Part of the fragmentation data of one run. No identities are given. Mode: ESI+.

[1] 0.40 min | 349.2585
M/Z, Int.
147.0870, 100
228.9580, 85
148.9440, 42
56.9300, 29
99.0250, 23
270.9141, 14
214.9941, 10
331.1100, 10
158.9321, 10
199.1890, 9
95.0640, 9
118.9040, 8
177.0151, 8
97.0450, 8
68.9351, 7
100.1381, 7
227.8830, 7
58.9310, 6
84.9831, 6
81.0660, 5
261.1721, 5
219.2010, 5

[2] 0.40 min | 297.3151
M/Z, Int.
227.0331, 100
225.1190, 38
57.0280, 35
91.1010, 31
54.8951, 29
226.0790, 25
72.9980, 20
81.0901, 19
281.0860, 15
228.9510, 15
68.9600, 13
282.9831, 13
97.1020, 11
85.0240, 10
93.0730, 9
70.9980, 8
58.9750, 5
75.1030, 5
227.8161, 4
111.1191, 4
109.0990, 4
119.1061, 4

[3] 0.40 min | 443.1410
M/Z, Int.
203.0860, 100
185.0560, 28
71.0751, 11
139.0831, 11
56.9800, 6
121.1140, 5
240.0820, 4
315.2430, 3
149.0190, 2

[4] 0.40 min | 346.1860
M/Z, Int.
98.9601, 100
107.9420, 73
185.1120, 53
329.0941, 42
223.0481, 38
254.8181, 36
195.1271, 31
254.0911, 22
204.1271, 22
265.0600, 21
201.0890, 18
87.0890, 17
318.0540, 17
133.0870, 16
120.8620, 15
311.3490, 15
158.0670, 14
100.9420, 14
108.9200, 14
149.8490, 14
283.0210, 14
233.0331, 13

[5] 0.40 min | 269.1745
M/Z, Int.
98.9670, 100
54.9001, 29
57.0011, 13
83.0470, 5
81.0331, 5
68.9840, 5
97.1320, 4
85.0500, 3
123.0260, 3
121.0660, 3
153.1790, 2
111.0770, 2
109.0820, 2

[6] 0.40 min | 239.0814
M/Z, Int.
239.0820, 100
221.1380, 46
105.0780, 21
88.9740, 21
73.0531, 19
56.9250, 17
123.0340, 16
81.0181, 10
162.9491, 8
133.0291, 7
58.9230, 7
68.9700, 7
137.0040, 7
71.0950, 6
97.0701, 6
99.0560, 5
121.0311, 5
119.1151, 5
83.0570, 5
183.0121, 5
148.9300, 4
107.0900, 4

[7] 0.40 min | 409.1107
M/Z, Int.
228.9640, 100
272.0370, 82
229.9220, 81
270.9770, 40
56.8990, 22
65.0280, 14
380.3010, 13
306.9221, 12
359.8840, 11
347.0700, 11
321.7601, 11
314.9110, 11
381.6950, 10
341.6980, 10
176.9681, 9
274.0360, 9
179.9791, 9
257.8860, 9
58.9320, 8
188.9020, 8
272.8900, 8
281.0160, 8

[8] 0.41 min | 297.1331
M/Z, Int.
228.0210, 100
226.0500, 67
227.0011, 57
98.9970, 38
73.0651, 31
281.9820, 30
57.0311, 27
90.9740, 24
68.9981, 20
54.9330, 19
284.1650, 18
75.0491, 18
238.0201, 18
85.0311, 17
263.1370, 16
229.8910, 13
109.0310, 12
55.9790, 12
280.2130, 11
139.1511, 11
223.9811, 11
161.0101, 10

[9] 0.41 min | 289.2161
M/Z, Int.
98.9890, 100
271.0510, 28
109.1221, 26
229.0361, 25
177.0551, 24
94.9940, 24
55.0001, 22
160.9751, 19
120.9650, 18
56.9211, 17
215.0770, 17
137.0810, 16
146.9120, 16
70.9230, 15
84.9560, 15
149.1430, 14
201.0981, 13
96.9180, 13
82.9640, 12
247.2290, 12
175.1090, 11
91.0420, 11

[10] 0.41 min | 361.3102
M/Z, Int.
128.9820, 100
163.1010, 63
185.0190, 62
99.1120, 31
85.0320, 22
82.9190, 21
137.1021, 20
100.1381, 20
164.1620, 19
189.1661, 19
161.0370, 18
124.8810, 18
153.0820, 18
333.1691, 16
182.8861, 15
54.9311, 14
277.2830, 14
241.2100, 14
97.0730, 14
121.1480, 13
272.1901, 13
95.9511, 13

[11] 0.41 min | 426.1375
M/Z, Int.
203.1570, 100
139.1411, 27
185.0871, 25
71.0400, 15
121.1151, 12
56.9841, 9
97.0080, 3
157.0741, 3
149.0641, 3
81.0421, 3
167.0470, 2

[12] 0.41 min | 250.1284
M/Z, Int.
81.1110, 100
56.9500, 82
58.9661, 81
101.1161, 81
161.1010, 75
232.2071, 67
231.8491, 65
98.9951, 58
161.8480, 52
206.0950, 51
164.8020, 49
194.2000, 49
123.0571, 44
95.0251, 38
193.1000, 36
90.9210, 32
131.0420, 29
86.0770, 28
180.1270, 27
163.8830, 25
177.0871, 22
118.0610, 22

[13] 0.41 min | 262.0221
M/Z, Int.
245.1680, 100
163.0471, 84
56.9910, 82
146.9450, 76
135.0870, 75
216.8880, 65
160.9680, 60
112.9330, 55
82.8761, 52
109.0621, 48
151.1210, 46
59.0370, 46
70.9910, 46
132.9381, 37
219.0311, 35
206.9770, 32
162.1520, 32
94.8840, 32
85.0490, 31
137.0280, 31
64.9850, 31
188.8571, 28

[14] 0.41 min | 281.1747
M/Z, Int.
266.8971, 100
72.9570, 84
56.9470, 73
91.1040, 65
150.0351, 52
150.9870, 45
265.0710, 36
95.0920, 34
149.0510, 26
123.1201, 26
97.1060, 25
80.9600, 25
264.7530, 21
263.1131, 20
83.0150, 20
209.0531, 19
252.9161, 19
89.0291, 18
234.9201, 17
165.1621, 17
111.1060, 15
225.1330, 15

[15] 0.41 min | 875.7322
M/Z, Int.
449.3430, 100
667.1920, 16
662.3160, 13
734.8101, 13
538.5591, 13
507.0301, 11
599.9390, 10
629.9320, 9
514.8720, 9
799.8630, 9
280.0790, 9
698.9150, 8
365.2170, 8
560.1180, 8
382.2901, 7
368.9010, 7
539.9760, 7
449.8790, 7
567.4521, 7
679.4400, 7
241.0480, 7
547.0570, 7

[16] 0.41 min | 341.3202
M/Z, Int.
99.0260, 100
73.0260, 24
91.0271, 24
54.9610, 12
269.1720, 5
80.9760, 4
325.0530, 4
324.7340, 3

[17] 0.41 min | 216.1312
M/Z, Int.
88.0540, 100
123.0471, 77
188.0420, 60
198.1340, 47
160.0641, 33
133.9701, 25
83.0811, 24
132.0611, 19
180.9040, 18
169.9800, 17
118.0410, 14
122.0360, 13
111.9850, 13
161.9471, 13
100.0370, 11
199.0941, 11
99.0460, 11
128.9671, 10
128.1701, 10
157.9411, 10
120.9760, 10
96.8981, 9

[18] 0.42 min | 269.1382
M/Z, Int.
99.0750, 100
99.9971, 81
54.9660, 39
56.9741, 37
158.1040, 28
121.1481, 11
83.0010, 10
234.9720, 8
87.9751, 8
68.9661, 7
210.0890, 7
81.9630, 6
149.9570, 6
122.0150, 6
58.9481, 6
122.8801, 5
103.0180, 5
102.0120, 4
139.8610, 4
141.9870, 4
252.2171, 4
108.9381, 4

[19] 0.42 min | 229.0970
M/Z, Int.
108.0851, 100
69.0120, 72
113.9790, 49
115.0670, 40
55.0160, 37
88.0860, 36
83.0011, 25
151.0240, 24
109.0550, 16
73.0010, 15
96.9600, 13
155.0431, 11
104.9661, 11
67.0270, 11
173.1560, 11
142.1590, 10
111.0110, 10
201.0560, 9
211.1410, 9
187.1131, 8
69.9600, 7
183.1280, 7

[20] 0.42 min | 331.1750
M/Z, Int.
98.9721, 100
107.9930, 26
228.9840, 25
270.9701, 14
91.0070, 12
214.9740, 8
55.0271, 7
117.0740, 7
203.0250, 6
174.9010, 5
149.0470, 5
91.9031, 5
80.9691, 4
72.9321, 4
313.3360, 4
57.0280, 4
194.9001, 4
176.8110, 4
295.2040, 4
312.8980, 3
146.9480, 3
213.2290, 3

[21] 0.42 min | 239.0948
M/Z, Int.
222.0600, 100
91.9751, 42
158.0250, 33
90.9361, 28
73.0030, 26
57.0480, 21
148.9950, 18
109.0880, 17
212.1591, 17
102.9500, 16
88.8760, 16
211.8050, 16
134.9300, 15
73.9781, 15
84.0840, 14
95.0060, 13
81.0220, 13
89.9810, 13
106.0760, 12
122.1450, 12
81.9891, 12
195.0830, 11

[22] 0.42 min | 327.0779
M/Z, Int.
239.1360, 100
221.0950, 83
99.0171, 31
225.1300, 17
224.8050, 17
233.9530, 9
91.0100, 9
73.0210, 9
252.1550, 8
227.0140, 7
57.0590, 6
154.0290, 4
71.0011, 4
310.1500, 4
283.3091, 4
94.8751, 4
230.0450, 4
287.1471, 4
293.2090, 4
228.1161, 3
192.9401, 3
260.1250, 3

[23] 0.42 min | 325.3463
M/Z, Int.
56.9561, 100
83.0660, 61
69.0820, 60
85.0240, 53
71.0250, 41
97.0620, 39
85.9590, 38
109.0260, 31
59.0460, 30
133.0250, 25
163.0180, 21
95.0671, 21
123.0530, 21
271.2660, 20
81.0070, 19
250.9980, 19
289.2450, 19
195.0850, 17
288.8650, 16
119.1400, 15
183.9321, 14
152.9370, 12

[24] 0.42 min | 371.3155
M/Z, Int.
287.0450, 100
91.0200, 78
72.9201, 72
285.0531, 36
356.8350, 28
357.2600, 28
111.0110, 25
129.0120, 24
270.9170, 20
74.9040, 20
101.0320, 16
130.0240, 16
187.1491, 16
74.0270, 16
355.0430, 16
71.0800, 15
92.9910, 15
169.1320, 14
301.1460, 14
111.9940, 12
149.1130, 11
151.0400, 11

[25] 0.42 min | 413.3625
M/Z, Int.
301.1670, 100
110.9940, 65
84.9780, 44
101.0530, 44
128.9431, 39
56.9220, 39
71.0500, 31
291.0901, 26
114.9300, 23
171.0311, 23
189.1730, 22
263.9900, 20
331.6611, 19
168.8250, 19
280.8660, 19
201.9490, 17
315.0420, 17
157.9611, 16
212.9610, 16
300.7990, 15
326.8281, 15
339.3010, 15

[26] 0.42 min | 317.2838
M/Z, Int.
56.9940, 100
289.1761, 68
235.0961, 54
274.9780, 53
299.0870, 49
130.9900, 46
205.0960, 41
216.1531, 39
151.0060, 39
162.9270, 34
83.0370, 33
241.1790, 31
102.1020, 31
148.9320, 30
121.9041, 30
186.1440, 30
94.9730, 28
257.2180, 28
159.8210, 27
81.0260, 27
158.9080, 26
183.1661, 25

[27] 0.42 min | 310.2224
M/Z, Int.
101.0690, 100
58.9231, 63
59.9601, 15
56.9260, 13
197.1761, 5
97.0741, 5
149.1470, 5
257.3030, 5
129.0330, 5
292.3421, 5
123.0440, 4
191.0500, 4
282.1580, 4
250.0211, 4
86.9490, 4
208.0541, 4
218.0781, 3
69.0231, 3
205.0281, 3
158.9911, 3
144.0161, 3
250.8970, 3

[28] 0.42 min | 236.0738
M/Z, Int.
182.0661, 100
121.9731, 94
164.1210, 82
57.0000, 76
220.8841, 54
209.9541, 46
87.0600, 41
143.1840, 39
220.1021, 38
151.0691, 31
97.0440, 29
100.9791, 28
95.0321, 26
58.9490, 24
135.1220, 23
178.1320, 23
132.9680, 21
109.0170, 20
72.0360, 20
136.1111, 20
59.9420, 20
98.1190, 20

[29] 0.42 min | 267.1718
M/Z, Int.
84.9090, 100
57.0220, 89
98.9790, 74
83.1121, 56
109.0260, 55
95.1090, 52
69.0970, 47
248.8740, 47
111.0280, 45
97.0941, 38
104.9191, 35
80.9830, 34
209.0100, 33
137.0341, 30
135.0750, 29
133.0810, 26
151.0740, 26
121.0470, 25
119.0420, 23
243.9991, 23
123.0901, 22
131.0290, 22

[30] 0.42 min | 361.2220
M/Z, Int.
128.9321, 100
185.0871, 56
343.1820, 39
99.0090, 31
104.9891, 29
175.0521, 26
101.0800, 25
71.0230, 25
212.9390, 24
271.9650, 21
137.1020, 21
176.9261, 18
164.0750, 18
141.9050, 17
293.0510, 14
287.3300, 14
315.1720, 14
233.1230, 14
231.1790, 13
87.9720, 13
178.0301, 13
156.9950, 13

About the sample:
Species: Homo sapiens
MS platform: Orbitrap Eclipse
Preparation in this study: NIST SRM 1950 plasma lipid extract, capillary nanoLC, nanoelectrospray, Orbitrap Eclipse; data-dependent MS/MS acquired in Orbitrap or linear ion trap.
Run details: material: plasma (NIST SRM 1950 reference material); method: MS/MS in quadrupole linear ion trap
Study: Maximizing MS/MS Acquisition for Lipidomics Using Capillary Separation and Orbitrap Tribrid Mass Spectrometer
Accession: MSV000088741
